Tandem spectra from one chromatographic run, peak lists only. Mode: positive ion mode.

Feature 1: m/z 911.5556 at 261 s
m/z: 229.1539 258.1278 314.2064 342.2212 370.2104 442.2683 443.2765 484.2934 535.2794 552.3176 570.3300 571.3247 572.3741 614.2582 655.4142 665.3934 666.3929 667.3945 683.4084 684.4139 685.4230 911.5516
abundance: 27 10 8 8 18 26 9 12 9 19 45 10 8 8 23 42 44 13 100 42 8 27

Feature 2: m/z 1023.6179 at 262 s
m/z: 160.0950 199.1912 227.1775 230.1593 274.1087 520.2366 532.3091 563.1183 723.8852 743.4184 810.4419 861.6528 880.9445 890.4269 891.1961 898.1942 903.4083 940.6943 994.8928 1005.2129 1017.2577 1023.6157
abundance: 9 12 12 11 10 21 10 9 11 8 8 11 9 11 9 10 10 8 9 11 10 100

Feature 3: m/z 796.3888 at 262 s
m/z: 197.1283 213.0884 229.1524 229.2897 230.1597 242.1493 279.1376 335.1609 360.1952 409.2800 437.2030 438.2046 458.2331 486.2352 492.2431 493.2606 540.2421 568.2515 568.9573 569.2605 573.2678 788.1281
abundance: 12 56 100 12 24 11 17 12 10 11 66 23 10 14 11 11 10 15 13 11 19 11

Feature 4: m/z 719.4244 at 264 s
m/z: 200.1388 243.1319 245.1287 246.0897 264.1395 358.2167 359.1703 360.2101 440.2842 458.2477 471.2984 472.2505 473.2556 473.2926 543.3179 571.3233 572.3405 600.3338 601.3387 602.3359 717.4216 719.4351
abundance: 16 18 28 73 13 58 100 17 23 21 44 64 28 16 17 52 13 42 25 13 59 45

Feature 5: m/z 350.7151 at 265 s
m/z: 86.0964 106.0632 107.0658 114.0354 160.0422 161.0434 187.0559 189.0686 197.1287 199.1789 201.0654 201.1224 202.1233 208.0930 227.1820 229.1169 242.1479 278.1309 298.1626 305.0956 333.0812 342.1942
abundance: 15 30 7 33 73 10 8 6 7 7 9 100 13 8 7 42 13 7 10 8 7 7

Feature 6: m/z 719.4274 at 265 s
m/z: 86.0947 118.0855 228.1345 229.1534 246.0919 326.2393 358.2164 359.1744 360.1745 440.2884 444.2599 455.2313 458.2444 472.2573 473.2656 543.3302 554.2962 570.3615 571.3254 572.3259 717.4216 719.4230
abundance: 9 9 11 9 43 9 14 100 12 10 21 9 19 86 11 21 24 16 81 21 12 50

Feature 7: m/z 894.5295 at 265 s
m/z: 132.0998 183.1487 184.1547 229.1520 268.1686 438.2738 439.2862 496.3093 506.3113 526.3024 553.2974 565.2430 597.3771 638.3842 640.3992 648.3630 666.3800 667.3749 763.4273 797.6628 859.3460 894.5305
abundance: 14 13 10 81 25 12 49 45 12 13 16 10 9 22 9 27 52 26 11 9 11 100

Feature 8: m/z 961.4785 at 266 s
m/z: 86.0951 244.1147 276.1336 312.1546 390.1955 391.1719 408.2118 443.2493 444.2561 458.2622 519.2290 553.2899 587.2903 600.3034 719.3728 814.4240 830.3978 831.3832 833.6433 839.0204 897.1497 961.4805
abundance: 11 15 29 15 9 11 12 100 26 10 13 17 16 9 20 12 20 16 9 10 9 65

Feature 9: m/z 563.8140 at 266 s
m/z: 86.0908 104.0562 120.0771 173.1267 197.1273 228.1390 245.1546 254.1544 261.1570 263.1435 279.2033 321.1758 324.1673 351.7032 371.0176 408.2341 425.2352 426.2443 438.7093 447.6938 516.0436 557.3274
abundance: 83 54 76 60 90 51 52 53 53 62 56 49 53 100 49 55 54 68 57 49 64 80

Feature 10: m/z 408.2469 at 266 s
m/z: 86.0952 129.1140 132.0981 141.1002 144.1167 155.1135 156.1013 183.1128 187.1502 197.1273 200.1383 201.1414 216.1358 228.1335 229.1307 231.0998 284.1596 326.1734 341.2173 344.1836 378.1920 396.2214
abundance: 12 9 7 14 7 8 7 18 6 27 100 19 6 69 7 7 6 8 24 6 7 9

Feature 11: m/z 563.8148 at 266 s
m/z: 86.0921 138.0967 159.0912 168.0868 173.1260 183.1073 200.1431 225.1206 267.1412 294.1480 302.1705 312.1556 342.6900 352.2065 379.2386 397.2327 398.1284 398.2434 407.2245 425.2443 466.1323 526.2858
abundance: 75 36 86 37 100 52 38 62 37 38 63 71 36 73 41 55 40 42 76 36 33 41

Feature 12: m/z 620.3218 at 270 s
m/z: 86.0962 120.0782 207.1114 208.1177 214.1204 235.1064 236.1072 334.1729 417.2432 431.1974 442.2252 448.2281 503.2712 503.7695 540.0106 555.2827 555.7659 563.2426 564.3173 565.3111 565.3475 620.3187
abundance: 8 10 71 16 5 100 7 15 11 5 5 8 18 5 6 5 6 8 36 14 9 27

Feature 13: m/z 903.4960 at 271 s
m/z: 213.1583 243.1320 331.1399 342.2042 413.2676 441.2658 442.2732 477.2695 478.2696 489.2725 560.3453 588.3434 589.3413 590.3402 609.3396 633.3781 683.3711 746.4680 817.4891 843.9480 900.9011 903.4938
abundance: 6 4 5 17 4 11 6 24 6 6 8 28 13 6 4 12 4 4 4 5 4 100

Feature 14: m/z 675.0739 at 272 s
m/z: 120.0774 129.1013 174.0838 186.1266 202.0813 229.1143 263.1381 303.1987 331.1394 349.1512 350.1555 417.2480 448.2190 455.2826 564.3220 565.3255 633.8444 643.4112 644.4141 668.3395 669.3324 672.3209
abundance: 35 18 32 15 46 24 24 15 20 100 16 26 26 17 34 14 19 34 18 16 16 15

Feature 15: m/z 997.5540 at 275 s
m/z: 455.2225 480.1812 582.2295 597.8146 702.5420 706.2581 706.3169 749.7242 797.4532 832.0240 847.4551 858.3447 881.4496 922.0194 982.2256 992.9719 993.1594 994.5097 994.8945 995.4585 995.5742 997.5527
abundance: 5 4 5 6 8 5 5 4 4 5 5 4 6 7 5 6 6 6 8 8 4 100

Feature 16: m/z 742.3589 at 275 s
m/z: 132.0768 215.1427 246.0894 274.1172 328.2238 333.1280 423.2919 503.1411 551.2662 640.7794 656.3407 677.3278 686.7139 692.3287 702.8851 710.3326 717.6028 718.7775 722.7888 733.5629 737.5834 742.3672
abundance: 22 28 40 23 47 27 19 23 19 26 21 30 21 22 25 22 21 19 23 29 20 100

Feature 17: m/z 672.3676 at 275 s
m/z: 129.0984 147.1127 172.0706 173.1290 185.1629 186.1207 203.0627 263.1375 264.1424 284.1590 300.1711 302.1726 433.2100 441.7401 542.3057 556.7765 647.5770 655.5181 666.3559 669.3874 670.3633 672.3644
abundance: 10 10 11 24 16 14 13 100 27 28 15 21 14 13 13 12 11 12 11 12 12 19

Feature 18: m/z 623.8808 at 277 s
m/z: 130.0528 132.1006 166.0810 183.1564 185.1609 187.1405 188.1478 203.1062 213.1585 229.1605 247.1110 248.1123 249.1078 267.1065 430.7131 474.9194 496.2178 529.1911 540.3118 570.1065 622.0276 622.1217
abundance: 3 3 4 3 17 10 4 3 4 3 39 9 4 5 4 3 4 4 5 4 100 5

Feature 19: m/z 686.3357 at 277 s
m/z: 173.1239 201.0878 205.0906 213.0974 228.1443 229.1523 245.0736 263.1379 264.1350 285.1583 302.1617 306.1770 325.1880 328.1865 329.1967 368.1630 454.2997 456.3621 498.2335 570.7458 684.3486 686.3265
abundance: 12 8 8 8 8 11 8 100 11 9 9 8 10 15 11 10 8 8 8 9 9 10

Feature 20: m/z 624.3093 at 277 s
m/z: 120.0763 146.1117 185.1640 187.1361 201.1033 213.1579 213.1851 215.1468 229.1523 247.1089 248.1119 249.1081 263.1372 328.1805 487.2655 501.2648 529.2028 549.7866 619.1429 619.6242 622.0274 624.3130
abundance: 7 4 25 4 5 10 5 7 4 97 8 10 5 5 5 4 4 8 5 4 100 11

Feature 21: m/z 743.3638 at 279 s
m/z: 104.0537 246.0917 315.1071 333.1208 417.2431 448.2150 462.1793 480.1859 482.1935 562.2316 564.3071 565.3169 579.2565 580.2697 621.3212 636.5766 677.3302 723.5411 733.8558 734.3613 734.8612 743.3614
abundance: 8 24 12 11 6 8 8 6 7 7 24 9 7 6 6 6 16 6 7 13 9 100

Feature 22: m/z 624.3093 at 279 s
m/z: 120.0619 136.0652 185.1679 187.1551 213.1563 247.1106 263.1364 265.1592 376.1895 420.7914 421.2437 487.2542 498.9174 501.7693 505.2251 540.0109 543.2687 570.0958 608.3074 618.3173 622.0256 622.7279
abundance: 5 4 6 4 7 25 4 4 4 4 4 6 5 5 5 6 4 4 4 4 100 4

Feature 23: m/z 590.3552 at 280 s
m/z: 86.0929 200.1400 201.1198 202.1213 211.1189 212.1015 228.1352 229.1193 280.1669 281.1729 297.1776 325.1896 341.2192 342.2025 343.2044 379.2375 425.2420 440.2857 441.2690 442.2656 510.2713 590.3466
abundance: 14 28 36 11 11 66 35 65 25 12 12 21 59 100 18 16 29 40 25 62 12 14

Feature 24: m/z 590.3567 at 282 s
m/z: 86.0947 200.1383 201.1221 212.1014 213.1566 228.1320 229.1184 280.1644 298.1726 313.2260 325.1884 341.2168 342.2025 343.2047 397.2436 425.2391 426.2412 440.2896 441.2737 442.2664 443.2646 509.2800
abundance: 36 78 15 65 21 51 29 27 17 17 47 78 64 14 14 31 14 48 36 100 30 22

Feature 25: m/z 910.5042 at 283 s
m/z: 132.9822 169.1337 187.0719 187.1439 197.1291 229.1531 230.2395 373.1519 374.1718 425.2738 426.2860 458.2393 459.2451 486.2351 487.2302 583.2849 654.3589 655.3663 682.3552 683.3589 757.2581 907.4387
abundance: 9 92 10 9 11 93 9 27 10 46 12 24 22 100 16 28 42 17 100 51 10 9

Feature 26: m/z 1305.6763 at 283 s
m/z: 135.0043 442.2176 475.2128 558.8856 739.5064 864.4245 873.7651 951.4630 1064.5323 1065.5175 1067.3182 1119.7878 1122.3271 1174.5685 1175.6039 1176.5951 1255.6064 1261.7036 1278.8900 1289.0527 1294.2882 1305.6763
abundance: 10 9 8 7 8 9 9 6 8 7 8 7 7 22 8 8 9 12 8 8 7 100

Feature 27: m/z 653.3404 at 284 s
m/z: 86.0938 104.0556 185.0927 203.1178 228.1364 231.1685 242.1478 246.0882 325.1886 356.1341 359.1724 374.2194 440.2760 442.2639 443.1857 458.2496 472.2586 473.2578 503.2181 571.3259 622.3476 634.2495
abundance: 22 33 24 27 26 50 47 44 52 30 68 24 37 100 29 26 39 27 22 75 32 26

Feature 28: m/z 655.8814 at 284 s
m/z: 212.1022 231.1733 246.0878 325.1859 329.1836 342.2252 351.7867 355.2352 359.1706 360.1772 425.2371 442.2654 444.2762 455.2417 458.2572 472.2603 473.2498 509.2701 543.3294 571.3197 572.3231 622.3617
abundance: 52 52 64 46 23 26 23 22 69 30 40 100 24 36 23 68 28 43 58 89 31 46

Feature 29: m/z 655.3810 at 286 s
m/z: 212.0998 231.1732 246.0907 325.1848 341.2162 359.1734 360.1765 425.2423 440.2832 442.2651 443.2668 455.2361 458.2412 472.2585 473.2621 509.2683 543.3260 554.2992 571.3295 572.3274 622.3528 623.3596
abundance: 35 14 64 38 16 89 14 17 32 100 20 14 27 81 12 25 24 16 86 29 22 13

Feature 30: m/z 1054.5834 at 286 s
m/z: 419.2276 448.2583 518.2979 519.3018 532.3102 603.3853 631.3788 632.3922 647.3343 661.3515 760.4271 761.4274 762.4407 795.1828 812.3977 884.7136 923.4899 924.4861 928.6843 1036.5570 1051.4751 1054.5807
abundance: 17 6 24 15 7 5 11 6 7 10 50 16 9 7 7 6 34 9 6 6 6 100

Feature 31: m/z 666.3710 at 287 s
m/z: 104.0508 212.1016 227.1739 231.1673 243.1308 246.0886 341.2173 359.1729 427.2347 442.2639 454.2616 458.2372 472.2586 543.3306 544.3313 551.2847 554.2870 571.3160 572.3321 608.8265 664.3248 666.3736
abundance: 13 14 13 12 19 65 12 100 22 20 13 19 39 12 14 12 11 37 19 14 20 35

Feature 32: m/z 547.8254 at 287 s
m/z: 120.0768 173.1275 201.1239 229.1535 241.1143 314.2085 318.1047 349.8983 353.2251 373.1753 385.6879 399.2231 399.6927 408.7075 457.2353 468.2325 473.1960 486.2579 490.2253 496.3111 526.2645 526.9819
abundance: 8 12 18 100 5 5 6 5 5 11 7 6 8 5 5 8 5 5 7 10 9 5

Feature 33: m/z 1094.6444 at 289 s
m/z: 127.0826 173.1265 229.1536 268.1246 284.8703 319.1628 421.2808 440.2903 496.3117 536.2577 553.2957 569.6765 628.3928 846.3639 866.5028 891.1071 958.4207 967.4811 1030.1573 1091.5103 1091.8997 1094.6432
abundance: 9 8 12 8 9 9 10 11 30 8 9 11 10 9 12 8 8 8 9 8 9 100

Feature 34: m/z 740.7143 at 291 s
m/z: 200.1333 211.1467 228.0629 254.8252 330.1989 345.1564 606.1963 606.8441 662.6706 674.9204 678.4522 680.8623 722.5312 722.7355 722.9437 723.5429 723.9589 729.3997 736.9104 737.4122 738.4099 738.8082
abundance: 37 53 36 39 100 69 41 50 44 54 39 44 60 40 40 42 36 46 46 38 59 36

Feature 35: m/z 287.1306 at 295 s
m/z: 81.0767 98.9853 135.0806 142.1007 163.0534 165.0693 166.0758 166.1175 167.0787 168.0841 193.0757 194.0861 200.0380 201.0464 202.0514 203.0410 203.0732 205.0379
abundance: 6 5 7 3 4 90 100 5 12 8 4 5 5 37 5 8 4 3

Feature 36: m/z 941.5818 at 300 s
m/z: 137.0640 315.1411 339.1458 425.0318 464.4330 480.7972 764.7725 794.4523 798.0322 806.1522 810.5485 811.5073 821.0362 852.7686 856.1807 868.6382 881.3328 900.7914 903.0827 927.7902 939.9373 941.5732
abundance: 18 13 12 12 17 14 16 16 18 14 14 13 15 12 21 16 15 13 15 14 16 100

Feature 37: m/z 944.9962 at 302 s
m/z: 235.1132 250.1156 277.1188 286.1224 327.2311 369.2429 474.2164 566.8338 593.3573 608.1141 722.7189 776.4730 779.9143 801.9224 824.0667 849.0374 851.4933 858.1052 889.0795 927.1578 934.4314 944.9870
abundance: 15 15 15 17 15 14 16 21 20 17 15 24 14 17 14 16 15 15 22 14 19 100

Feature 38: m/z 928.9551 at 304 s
m/z: 313.1661 329.1478 342.3537 345.1889 373.1920 514.2959 564.3233 672.3668 683.5490 720.4189 742.9614 821.6718 829.6466 844.6839 853.3697 899.4503 908.3604 918.3052 925.4818 926.4763 927.0139 928.9517
abundance: 8 8 7 8 10 8 11 11 7 8 8 9 9 9 9 8 9 7 9 12 8 100

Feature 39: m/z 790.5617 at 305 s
m/z: 86.0969 110.0670 129.1012 136.0733 225.1560 228.1411 247.1146 268.2760 315.1819 339.2915 340.2063 352.2879 410.1628 415.0182 565.2861 572.2593 605.5491 606.5635 607.5529 630.9206 647.7031 694.6852
abundance: 9 10 9 10 9 10 9 11 11 15 9 13 9 9 9 9 100 44 18 9 9 11

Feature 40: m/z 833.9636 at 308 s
m/z: 129.1006 229.1573 234.1211 262.1169 322.1459 390.1749 450.2403 451.2484 452.2388 519.2109 563.3250 662.3870 663.3851 666.2729 722.9532 747.4268 775.4728 776.4683 779.3740 808.7708 828.8436 833.9670
abundance: 8 8 9 12 24 10 67 14 10 14 39 24 8 13 8 10 26 17 8 7 7 100

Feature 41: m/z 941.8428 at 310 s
m/z: 141.0705 229.1536 251.1288 284.1225 322.1407 439.2509 450.2403 524.1439 563.3155 653.8001 665.8738 775.4626 809.0323 841.5751 860.1146 868.4619 911.9946 916.3230 938.7495 939.4870 939.7850 940.2994
abundance: 21 27 23 28 100 23 38 23 37 24 24 21 27 31 25 23 27 22 23 21 31 20

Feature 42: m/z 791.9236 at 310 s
m/z: 136.0710 157.0504 221.1077 354.3163 386.7022 508.7254 526.3123 602.7951 603.2460 603.5286 605.5480 605.8071 606.5554 607.5520 616.3586 620.0234 668.8569 701.7382 750.6360 789.4239 789.7347 790.0627
abundance: 8 5 5 6 5 5 5 5 5 11 100 6 38 8 7 6 5 5 5 7 7 5

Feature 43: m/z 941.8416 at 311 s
m/z: 175.1030 176.1069 322.1427 414.1772 450.2373 451.2447 563.3209 563.4486 570.2943 599.5156 637.3580 662.3846 750.1825 775.4573 818.1251 830.8831 878.2814 884.4667 928.9688 936.1663 938.0049 941.8425
abundance: 17 22 36 15 17 18 28 16 19 15 16 20 29 22 15 19 15 15 15 19 19 100

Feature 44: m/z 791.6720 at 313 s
m/z: 120.0822 129.0941 148.0630 184.0730 516.2490 538.9891 544.8915 604.5468 605.5491 606.5568 607.5458 630.3391 640.7501 661.1420 666.8149 669.9213 764.8470 778.0944 788.6055 789.7167 790.0742 791.6719
abundance: 6 5 4 5 4 4 4 7 100 37 7 4 4 5 4 4 4 4 4 4 7 10

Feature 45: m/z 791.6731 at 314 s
m/z: 82.9445 175.0733 218.1366 339.2864 603.5371 604.5571 605.5521 606.5597 607.5502 607.5936 623.0114 640.9653 736.9858 762.1426 766.1462 774.3738 783.4373 785.4224 789.2427 789.3996 790.0994 791.6828
abundance: 5 5 5 10 17 7 100 37 13 5 5 6 6 6 7 5 6 7 5 6 9 7

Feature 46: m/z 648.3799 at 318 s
m/z: 104.0539 229.1543 230.1598 231.0908 255.1488 342.2349 357.1811 408.7109 467.2922 470.2597 485.2690 515.2418 597.7972 598.3481 610.6359 625.3544 626.3669 640.3857 643.7885 645.1566 645.3519 646.1542
abundance: 7 100 25 6 6 6 7 7 8 16 18 13 6 12 7 6 8 10 6 7 6 10

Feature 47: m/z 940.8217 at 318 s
m/z: 136.0602 170.0408 181.0808 480.2405 593.3315 594.3470 767.9415 780.7728 781.4202 783.8268 808.8187 835.4509 839.0337 865.1270 903.1259 911.0306 928.6898 933.4620 936.7441 938.5482 938.7542 939.0745
abundance: 52 59 47 99 95 78 46 45 100 66 49 47 45 46 61 55 48 54 46 49 53 57

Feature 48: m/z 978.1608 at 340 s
m/z: 218.0931 230.1152 231.1150 237.0764 247.1337 414.7649 485.2721 505.0887 559.2819 679.6734 746.4009 749.8513 778.4639 785.9949 795.9161 796.9487 819.4284 821.4117 877.3760 881.5980 950.5143 976.5225
abundance: 7 100 22 6 9 7 7 8 6 9 7 8 11 6 8 7 7 7 8 7 12 9

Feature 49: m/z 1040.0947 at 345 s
m/z: 90.0516 213.1108 229.1551 230.1589 230.1829 280.1272 342.2328 369.1529 386.1936 586.3447 783.4161 808.5692 838.5318 868.5110 879.1246 926.0274 981.6140 1008.6347 1024.5693 1036.5057 1037.5350 1040.0908
abundance: 7 9 100 12 9 8 15 8 11 9 12 8 9 8 12 19 10 11 9 7 7 45

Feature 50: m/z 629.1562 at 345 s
m/z: 98.9873 120.0879 136.0741 223.1044 229.0870 249.1288 341.3058 342.3164 351.1150 363.1353 363.6931 389.1400 431.1197 453.1226 454.1196 455.1368 495.1309 518.2456 531.1310 593.3110 611.1488 629.1599
abundance: 10 9 8 9 9 10 9 8 8 11 9 9 15 100 11 13 9 8 8 11 18 64

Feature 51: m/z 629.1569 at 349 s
m/z: 131.0491 143.1196 166.0544 169.0889 197.0444 201.1417 237.0575 355.6996 356.1268 413.1058 431.1171 432.1224 435.1155 436.1147 453.1251 454.1281 455.1234 495.2613 531.1371 611.1406 612.1509 629.1596
abundance: 5 3 3 3 3 3 3 3 3 3 4 3 21 4 100 22 3 3 3 6 3 12

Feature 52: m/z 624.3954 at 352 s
m/z: 110.0737 140.0714 171.1133 185.1335 204.9693 219.1069 253.1102 258.8729 260.0789 285.0406 287.9409 328.9902 361.2618 462.7623 482.3427 507.8064 540.0018 551.2128 558.0307 559.2157 567.2620 622.0286
abundance: 6 6 8 5 5 6 5 7 5 7 6 6 6 7 6 7 18 6 5 7 8 100

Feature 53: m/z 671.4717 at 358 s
m/z: 129.1013 130.1037 138.0499 186.1223 203.1019 243.1389 287.1386 341.1543 341.2147 347.2257 386.2385 404.2438 437.1920 453.3371 454.3479 538.4337 548.4226 566.4307 567.4293 614.6271 653.4572 671.4713
abundance: 89 7 12 100 9 7 6 6 8 7 7 5 12 22 7 9 21 41 16 6 7 94

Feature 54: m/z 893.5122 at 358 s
m/z: 229.1551 230.1651 437.1853 456.7661 579.2815 584.3467 629.5551 635.3454 635.8358 640.3657 641.3648 688.3884 698.4055 726.3987 792.9262 811.4956 848.9578 849.4846 868.5052 885.5271 891.5142 893.5109
abundance: 100 9 8 8 7 7 18 7 7 20 8 7 8 10 9 8 11 8 10 9 12 10

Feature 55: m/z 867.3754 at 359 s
m/z: 86.0982 111.1160 120.0838 132.9867 167.0500 201.1244 254.1467 293.1096 398.3333 453.1696 454.1771 455.1695 604.5483 605.5441 606.5452 607.5688 713.4067 792.8747 795.9774 803.6049 833.0343 858.4786
abundance: 6 6 5 4 5 5 5 4 5 100 29 17 5 6 11 7 5 5 5 5 6 5

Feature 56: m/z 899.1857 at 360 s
m/z: 229.1232 229.1533 230.1542 342.2402 394.0809 470.2311 485.2678 529.2775 550.2620 568.3194 585.3165 612.8669 640.3483 666.3459 668.6857 713.1144 715.4086 773.5138 791.3752 849.4541 850.4856 893.9079
abundance: 8 100 21 8 8 7 7 7 8 8 12 7 8 8 9 8 9 8 9 14 9 8

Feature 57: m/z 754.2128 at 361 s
m/z: 129.1016 179.0657 197.1289 219.1121 246.1438 267.1227 307.2957 337.2693 341.1505 341.3027 361.2793 362.2763 389.3054 391.3060 416.1635 437.1928 438.1957 582.3473 613.5469 645.8942 701.1133 752.5644
abundance: 12 8 10 10 10 8 8 13 12 11 12 11 8 8 7 100 21 8 15 7 8 7

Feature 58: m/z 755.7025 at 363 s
m/z: 84.0405 99.0895 184.0760 246.1420 247.1546 336.6954 341.1672 361.2760 363.2906 366.1537 389.2949 393.2929 411.2004 420.3220 437.1929 438.1977 456.7850 613.5516 614.5601 668.1736 671.4125 716.7938
abundance: 9 10 16 8 12 8 8 49 11 11 8 10 9 8 100 26 8 11 14 9 12 12

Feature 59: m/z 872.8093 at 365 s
m/z: 101.0722 215.1459 282.2725 343.1916 344.1969 437.1964 438.2017 453.1638 454.1658 455.1664 456.1686 457.1988 462.3396 464.2508 688.6549 699.7260 722.3964 739.9028 790.4215 801.7675 834.1157 872.8068
abundance: 10 15 15 39 12 34 22 25 55 100 22 16 56 14 10 11 15 11 13 16 12 48

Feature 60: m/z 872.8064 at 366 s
m/z: 215.1353 306.1459 343.1968 344.1993 437.1938 453.1676 454.1732 455.1678 456.1643 457.1961 457.2392 462.2552 575.3353 722.4095 771.0850 790.1006 790.4305 793.4523 833.4387 834.1272 834.4424 872.8008
abundance: 23 31 96 20 23 56 82 100 35 23 17 22 27 20 17 36 42 22 35 23 19 60

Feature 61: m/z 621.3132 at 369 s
m/z: 86.0930 119.0481 129.0557 135.1115 136.0734 136.1033 240.1722 241.1717 249.1555 283.0157 284.0189 358.2167 361.2713 362.2704 522.7011 543.0142 573.7385 576.7314 579.3759 582.9004 608.7885 619.2614
abundance: 11 19 10 13 100 11 18 14 16 37 17 10 85 11 13 10 11 10 10 11 13 15

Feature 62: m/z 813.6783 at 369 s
m/z: 86.0960 104.1047 110.0200 184.0715 185.0775 186.0780 204.0883 207.9968 264.2630 292.1052 339.2920 341.3038 397.2229 437.2076 606.5439 629.5583 630.5479 630.6046 631.5759 632.6159 648.3993 744.4023
abundance: 7 5 4 100 6 4 3 30 5 4 9 7 4 3 3 12 5 3 13 3 4 3

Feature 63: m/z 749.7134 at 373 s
m/z: 136.0762 161.0923 184.0711 197.1247 249.1575 259.0992 277.1545 348.1930 354.1412 361.2747 362.2695 437.1949 518.7879 577.5101 595.8275 605.5447 606.5621 631.3787 726.1270 746.5787 747.5975 749.7076
abundance: 45 8 100 8 79 10 58 11 10 67 10 36 12 10 9 28 13 10 9 12 13 16

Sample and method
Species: Homo sapiens
Acquired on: maXis
Extract: ethyl acetate and methanol
Method: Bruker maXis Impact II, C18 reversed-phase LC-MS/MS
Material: sputum
Clinical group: cystic fibrosis
Study: Longitudinal CF Sputum Samples
Accession: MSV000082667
